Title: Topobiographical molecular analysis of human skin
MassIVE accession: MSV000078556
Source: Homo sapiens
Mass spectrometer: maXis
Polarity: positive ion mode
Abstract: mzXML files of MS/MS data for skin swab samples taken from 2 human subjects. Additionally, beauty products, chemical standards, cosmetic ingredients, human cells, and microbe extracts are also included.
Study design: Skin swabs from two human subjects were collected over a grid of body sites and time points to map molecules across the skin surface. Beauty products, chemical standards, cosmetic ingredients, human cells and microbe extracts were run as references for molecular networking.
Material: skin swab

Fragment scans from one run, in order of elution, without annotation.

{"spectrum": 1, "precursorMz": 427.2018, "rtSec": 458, "mass": [427.200, 273.027, 274.030, 291.041, 424.195, 177.094, 307.260, 135.028, 299.274, 411.361], "i": [100, 64, 8, 4, 3, 2, 2, 2, 2, 2]}

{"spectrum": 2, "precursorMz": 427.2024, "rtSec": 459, "mass": [273.114, 274.117, 307.362, 252.129, 291.130, 253.133, 425.514, 241.180, 407.499, 163.109], "i": [100, 10, 9, 6, 6, 5, 5, 4, 4, 3]}

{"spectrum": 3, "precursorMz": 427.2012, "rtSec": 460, "mass": [273.198, 253.209, 222.256, 223.256, 274.205, 296.367, 105.135, 127.116, 251.212, 133.169], "i": [100, 25, 20, 15, 15, 15, 10, 10, 9, 9]}

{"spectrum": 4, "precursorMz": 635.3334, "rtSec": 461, "mass": [417.447, 177.199, 379.448, 378.434, 619.898, 202.243, 419.454, 575.733, 137.150, 179.213], "i": [100, 95, 87, 76, 68, 63, 63, 63, 58, 58]}

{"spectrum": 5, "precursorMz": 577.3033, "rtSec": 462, "mass": [177.202, 105.098, 571.274, 178.209, 377.434, 572.298, 123.121, 378.438, 265.333, 309.378], "i": [100, 49, 31, 19, 19, 18, 17, 14, 13, 12]}

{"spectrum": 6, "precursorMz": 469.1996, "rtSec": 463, "mass": [427.469, 177.202, 449.666, 428.473, 466.705, 105.099, 450.667, 379.343, 178.205, 123.122], "i": [100, 59, 46, 32, 29, 28, 20, 17, 14, 14]}

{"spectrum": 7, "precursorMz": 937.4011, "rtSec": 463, "mass": [105.102, 177.201, 639.239, 577.666, 716.733, 935.177, 351.408, 383.453, 388.874, 470.006], "i": [100, 87, 46, 40, 37, 37, 36, 36, 36, 36]}

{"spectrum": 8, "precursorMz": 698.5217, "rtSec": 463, "mass": [377.434, 177.203, 241.293, 365.362, 163.214, 627.863, 649.922, 685.964, 533.722, 681.935], "i": [100, 92, 70, 59, 51, 43, 39, 38, 38, 35]}

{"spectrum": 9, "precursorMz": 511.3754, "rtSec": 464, "mass": [266.306, 248.284, 177.202, 175.220, 202.250, 267.308, 105.100, 249.290, 251.820, 159.206], "i": [100, 52, 51, 21, 21, 21, 19, 18, 10, 10]}

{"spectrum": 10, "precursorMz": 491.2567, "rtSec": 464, "mass": [177.202, 105.098, 319.330, 266.308, 248.279, 178.208, 320.348, 179.209, 291.348, 202.250], "i": [100, 29, 23, 17, 13, 11, 7, 7, 6, 6]}

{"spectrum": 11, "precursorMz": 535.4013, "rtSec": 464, "mass": [527.224, 527.721, 177.201, 529.703, 528.219, 515.719, 533.698, 133.167, 530.203, 528.729], "i": [100, 43, 30, 30, 27, 23, 22, 22, 20, 19]}

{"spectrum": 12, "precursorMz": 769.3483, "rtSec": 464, "mass": [365.366, 366.368, 177.202, 377.436, 123.120, 251.205, 405.477, 367.375, 111.112, 406.485], "i": [100, 23, 19, 7, 5, 5, 4, 4, 3, 3]}

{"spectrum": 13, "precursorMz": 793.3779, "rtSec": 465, "mass": [177.146, 105.066, 790.780, 669.548, 111.078, 178.150, 790.674, 341.368, 773.746, 345.238], "i": [100, 56, 40, 39, 32, 31, 28, 28, 28, 27]}

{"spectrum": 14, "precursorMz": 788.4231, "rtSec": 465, "mass": [177.147, 377.313, 105.065, 383.433, 449.397, 341.379, 178.151, 123.081, 784.718, 577.480], "i": [100, 38, 26, 25, 23, 16, 15, 13, 13, 12]}

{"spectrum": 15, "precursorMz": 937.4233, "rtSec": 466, "mass": [937.419, 817.396, 818.401, 177.090, 545.230, 819.404, 377.195, 934.466, 441.210, 495.254], "i": [100, 62, 26, 26, 10, 9, 9, 8, 8, 8]}

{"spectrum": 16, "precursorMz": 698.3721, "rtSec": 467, "mass": [177.089, 201.111, 401.214, 377.195, 273.167, 365.134, 601.320, 111.043, 328.186, 178.094], "i": [100, 55, 40, 37, 29, 21, 20, 19, 18, 13]}

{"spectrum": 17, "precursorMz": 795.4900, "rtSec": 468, "mass": [795.485, 669.344, 792.525, 455.226, 709.410, 793.364, 791.530, 670.350, 129.054, 523.280], "i": [100, 4, 2, 2, 2, 2, 2, 2, 1, 1]}

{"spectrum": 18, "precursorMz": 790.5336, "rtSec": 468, "mass": [790.528, 773.507, 341.267, 111.042, 129.055, 429.246, 774.506, 701.444, 415.230, 215.126], "i": [100, 60, 45, 44, 30, 29, 29, 24, 24, 22]}

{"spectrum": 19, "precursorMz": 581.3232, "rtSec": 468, "mass": [581.320, 105.032, 521.392, 177.091, 579.385, 179.097, 423.289, 223.139, 269.158, 177.140], "i": [100, 39, 11, 10, 10, 7, 6, 5, 5, 5]}

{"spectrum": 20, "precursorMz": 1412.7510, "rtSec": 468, "mass": [1412.756, 177.090, 401.215, 377.193, 201.111, 255.158, 273.166, 577.299, 402.216, 473.281], "i": [100, 80, 66, 54, 47, 34, 31, 30, 20, 20]}

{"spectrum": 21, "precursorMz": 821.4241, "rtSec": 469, "mass": [821.420, 599.281, 617.292, 177.091, 618.294, 578.306, 105.033, 600.283, 201.111, 178.094], "i": [100, 25, 24, 12, 11, 7, 6, 6, 4, 4]}

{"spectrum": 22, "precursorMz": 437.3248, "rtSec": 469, "mass": [437.323, 251.046, 311.278, 435.302, 239.141, 273.028, 199.148, 211.195, 245.218, 187.111], "i": [100, 16, 14, 8, 7, 7, 6, 6, 5, 5]}

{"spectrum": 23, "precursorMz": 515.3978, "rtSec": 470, "mass": [483.368, 177.090, 313.273, 375.240, 227.125, 481.350, 235.082, 245.137, 136.014, 515.392], "i": [100, 36, 33, 33, 30, 23, 22, 22, 18, 16]}

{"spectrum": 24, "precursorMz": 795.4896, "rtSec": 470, "mass": [795.485, 577.298, 793.561, 669.349, 177.090, 111.044, 670.346, 455.224, 605.340, 377.194], "i": [100, 14, 4, 4, 4, 3, 3, 3, 2, 2]}

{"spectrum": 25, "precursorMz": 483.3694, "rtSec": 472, "mass": [483.368, 227.128, 228.139, 189.109, 481.350, 107.081, 435.379, 171.099, 239.235, 480.393], "i": [100, 13, 9, 7, 7, 7, 6, 6, 6, 6]}

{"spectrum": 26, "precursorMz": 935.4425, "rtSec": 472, "mass": [935.440, 177.090, 191.105, 119.046, 931.486, 105.031, 178.092, 471.271, 931.720, 560.255], "i": [100, 21, 12, 10, 10, 9, 8, 8, 7, 7]}

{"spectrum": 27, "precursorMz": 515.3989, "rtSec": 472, "mass": [515.396, 136.015, 375.240, 177.089, 235.082, 483.364, 100.074, 208.072, 416.327, 276.171], "i": [100, 72, 64, 59, 53, 53, 38, 29, 28, 25]}

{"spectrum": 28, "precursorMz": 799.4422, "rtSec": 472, "mass": [577.300, 796.488, 795.487, 177.090, 578.303, 797.494, 377.194, 105.033, 579.305, 111.042], "i": [100, 62, 49, 44, 29, 16, 16, 14, 10, 10]}

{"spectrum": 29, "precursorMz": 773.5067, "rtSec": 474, "mass": [415.232, 341.271, 429.247, 129.053, 111.043, 215.126, 541.373, 629.350, 101.059, 755.494], "i": [100, 80, 76, 70, 67, 64, 63, 60, 58, 56]}

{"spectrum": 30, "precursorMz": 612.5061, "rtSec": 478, "mass": [612.503, 595.475, 596.477, 133.085, 371.230, 221.133, 597.484, 265.162, 357.337, 313.308], "i": [100, 63, 20, 11, 8, 7, 6, 6, 6, 4]}
